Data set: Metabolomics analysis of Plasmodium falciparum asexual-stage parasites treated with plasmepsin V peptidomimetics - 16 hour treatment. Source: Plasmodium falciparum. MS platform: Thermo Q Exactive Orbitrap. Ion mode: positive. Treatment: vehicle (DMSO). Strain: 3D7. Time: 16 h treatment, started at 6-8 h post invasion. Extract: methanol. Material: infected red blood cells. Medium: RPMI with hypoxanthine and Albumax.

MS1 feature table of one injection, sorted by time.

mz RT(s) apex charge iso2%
695.210 253 4.4e5 - -
632.849 253 4.1e5 - -
698.038 253 3.7e5 - -
700.104 253 3.6e5 - -
660.689 253 3.3e5 - -
636.849 253 3.1e5 - -
184.074 253 1.5e5 - -
684.521 253 4.5e5 - -
734.680 253 4.2e5 - -
681.522 253 3.8e5 - -
769.039 253 3.8e5 - -
681.215 253 3.3e5 - -
609.986 253 3.1e5 - -
87.063 253 1.9e5 - -
648.316 254 4.2e5 - -
665.863 254 4.0e5 - -
86.952 254 3.9e5 - -
689.732 254 3.7e5 - -
650.209 254 3.5e5 - -
648.771 254 3.4e5 - -
668.602 254 2.7e5 - -
89.842 254 1.0e5 - -
87.624 255 4.2e5 - -
749.244 255 4.0e5 - -
654.811 255 3.9e5 - -
739.685 255 3.8e5 - -
717.588 255 3.6e5 - -
282.279 255 3.1e5 - -
594.376 255 3.0e5 - -
727.563 255 2.5e5 - -
659.016 255 2.4e5 - -
228.195 256 3.9e5 - -
631.732 256 3.4e5 - -
707.341 256 2.3e5 - -
640.762 256 1.8e5 - -
494.359 256 1.2e5 - -
90.520 256 1.2e5 - -
89.059 256 1.2e5 - -
710.001 257 4.2e5 3 -
790.547 257 2.3e5 - -
626.953 257 2.1e5 - -
764.031 257 2.1e5 - -
788.270 258 4.0e5 - -
759.629 258 3.3e5 - -
208.097 258 2.7e5 - -
566.319 258 2.2e5 - -
474.357 258 1.2e5 - -
833.582 259 2.0e5 - -
654.412 260 3.9e5 - -
656.526 260 3.3e5 - -
133.086 260 2.8e5 - -
698.536 260 2.7e5 - -
654.710 260 1.7e5 - -
210.112 260 1.7e5 - -
85.026 260 1.5e5 - -
568.334 261 4.4e5 - -
778.575 261 3.9e5 - -
744.548 261 3.2e5 - -
744.592 261 3.1e5 - -
145.122 261 3.0e5 - -
480.308 261 2.7e5 - -
743.535 261 2.3e5 - -
809.650 261 2.1e5 - -
751.545 261 2.0e5 - -
336.325 261 1.8e5 - -
680.824 262 3.8e5 - -
510.391 262 2.5e5 - -
511.359 262 1.8e5 - -
86.727 262 7.9e4 - -
422.325 263 4.4e5 1 -
502.291 263 4.2e5 - -
822.556 263 4.1e5 - -
194.081 263 3.9e5 - -
244.190 263 3.4e5 - -
685.539 263 3.2e5 - -
300.289 263 2.5e5 - -
632.496 263 2.4e5 - -
412.341 263 2.2e5 - -
87.511 263 2.0e5 - -
449.344 263 1.7e5 - -
502.326 263 1.5e5 - -
226.180 263 9.9e4 - -
542.321 264 3.3e5 - -
508.376 264 2.3e5 - -
652.317 264 1.7e5 - -
754.530 264 1.7e5 - -
446.325 264 1.6e5 - -
214.180 264 1.6e5 - -
87.735 264 1.5e5 - -
540.304 265 3.9e5 - -
671.923 265 2.4e5 - -
286.128 265 7.7e4 - -
86.952 265 2.7e5 - -
652.502 265 2.4e5 - -
833.650 265 2.4e5 - -
820.540 265 1.7e5 - -
268.190 265 1.4e5 - -
839.694 265 1.3e5 - -
186.149 265 6.7e4 - -
386.326 266 4.5e5 - -
494.323 266 2.3e5 - -
405.164 266 1.8e5 - -
184.097 266 1.7e5 - -
310.310 266 1.6e5 - -
508.340 266 1.4e5 - -
454.294 267 1.6e5 - -
87.063 267 1.2e5 - -
796.579 268 2.4e5 - -
90.409 268 2.2e5 - -
468.343 268 2.0e5 - -
87.176 268 1.8e5 - -
355.125 268 1.7e5 - -
532.336 268 1.7e5 - -
198.076 268 1.6e5 - -
661.525 268 1.2e5 - -
315.133 269 4.5e5 1 -
333.144 269 4.2e5 - -
498.345 269 3.3e5 - -
467.331 269 1.6e5 - -
794.559 269 1.5e5 - -
270.191 269 1.4e5 - -
827.697 269 1.4e5 - -
765.522 269 1.4e5 - -
337.115 269 7.1e4 - -
508.847 269 6.7e4 - -
482.360 270 4.3e5 1 -
482.323 270 3.5e5 1 -
452.313 270 2.2e5 - -
301.118 270 1.7e5 - -
216.196 270 1.5e5 - -
152.070 270 1.5e5 - -
270.097 270 1.4e5 - -
652.590 270 1.1e5 - -
478.330 270 6.4e4 - -
250.118 270 5.5e4 - -
300.107 271 2.3e5 - -
636.499 272 1.9e5 - -
87.511 272 1.5e5 - -
90.066 272 1.2e5 - -
800.670 272 7.7e4 - -
745.551 273 2.0e5 - -
817.706 273 2.0e5 - -
190.144 273 1.9e5 - -
211.132 273 1.7e5 - -
383.330 273 1.6e5 - -
185.117 273 1.6e5 - -
87.176 273 1.6e5 - -
230.175 273 1.5e5 - -
717.586 273 1.4e5 1 -
468.309 273 1.0e5 - -
193.122 273 5.5e4 - -
837.679 274 3.0e5 1 -
155.106 274 2.4e5 - -
220.058 274 2.2e5 - -
764.601 274 1.9e5 - -
754.574 274 1.7e5 - -
790.541 274 1.4e5 - -
331.755 274 1.3e5 - -
373.313 274 1.3e5 - -
212.164 274 1.1e5 - -
178.086 274 1.1e5 - -
234.133 275 2.6e5 - -
195.101 275 2.2e5 - -
215.102 275 2.1e5 - -
453.844 276 4.5e5 - -
388.253 276 4.0e5 - -
836.668 276 3.3e5 - -
173.117 276 2.7e5 - -
209.138 276 2.5e5 - -
196.097 276 1.3e5 - -
226.165 276 1.2e5 - -
156.138 276 6.5e4 - -
246.133 276 5.2e4 - -
242.102 277 4.5e5 - -
375.155 277 4.2e5 - -
331.254 277 4.1e5 - -
214.107 277 2.9e5 - -
224.091 277 2.5e5 - -
154.086 277 2.5e5 - -
193.143 277 2.5e5 - -
464.334 277 2.3e5 - -
327.201 277 2.2e5 - -
251.102 277 2.1e5 - -
215.125 277 2.1e5 - -
786.650 277 2.0e5 - -
776.554 277 1.9e5 - -
167.106 277 8.4e4 - -
264.107 277 7.6e4 - -
227.128 277 7.4e4 - -
157.122 277 6.9e4 - -
85.064 277 6.7e4 - -
240.086 278 4.5e5 - -
395.214 278 4.3e5 - -
171.101 278 3.2e5 - -
169.086 278 3.1e5 - -
421.159 278 2.8e5 - -
227.677 278 2.5e5 - -
173.080 278 2.5e5 - -
166.086 278 2.4e5 - -
396.221 278 2.3e5 - -
